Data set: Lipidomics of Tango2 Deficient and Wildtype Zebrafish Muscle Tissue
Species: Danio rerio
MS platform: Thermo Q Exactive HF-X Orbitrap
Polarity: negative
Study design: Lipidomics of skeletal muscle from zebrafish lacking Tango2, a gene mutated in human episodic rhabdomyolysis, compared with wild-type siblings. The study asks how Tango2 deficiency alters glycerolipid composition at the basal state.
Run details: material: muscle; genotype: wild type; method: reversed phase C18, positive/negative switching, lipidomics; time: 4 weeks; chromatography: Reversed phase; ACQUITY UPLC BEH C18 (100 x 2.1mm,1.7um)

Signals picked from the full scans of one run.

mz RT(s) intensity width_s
796.0856 246 2.6e5 19
266.9866 246 2.2e5 17
435.0080 246 2.1e5 10
564.1289 248 2.4e5 17
863.5034 249 6.8e5 26
245.0796 251 3.0e5 129
439.3796 251 2.5e5 17
221.8888 251 2.3e5 20
361.0090 251 2.1e5 20
257.0028 251 1.8e5 13
528.1516 252 1.3e6 19
462.3002 252 8.3e5 19
506.1483 252 2.9e5 15
405.0163 252 2.5e5 23
466.1352 252 2.3e5 17
217.8655 252 1.9e5 22
218.9329 254 5.9e5 36
504.1515 254 5.4e5 18
514.1519 254 2.5e5 14
228.9694 254 2.4e5 32
301.6889 255 3.0e5 22
216.9889 255 2.6e5 47
861.6009 255 2.5e5 34
498.1043 256 1.3e6 19
218.9389 256 6.4e5 9
486.0800 256 5.3e5 17
550.0846 256 4.1e5 17
453.1066 256 4.1e5 14
508.1330 256 3.3e5 16
332.9970 256 2.3e5 40
491.0503 256 2.0e5 20
457.1917 256 1.8e5 12
249.9782 256 1.6e5 17
427.1586 258 5.8e5 17
512.1564 258 4.2e5 16
782.3393 258 3.5e5 9
813.0733 258 2.7e5 19
219.8918 258 1.6e5 27
548.0871 259 8.2e5 17
780.3404 259 5.1e5 10
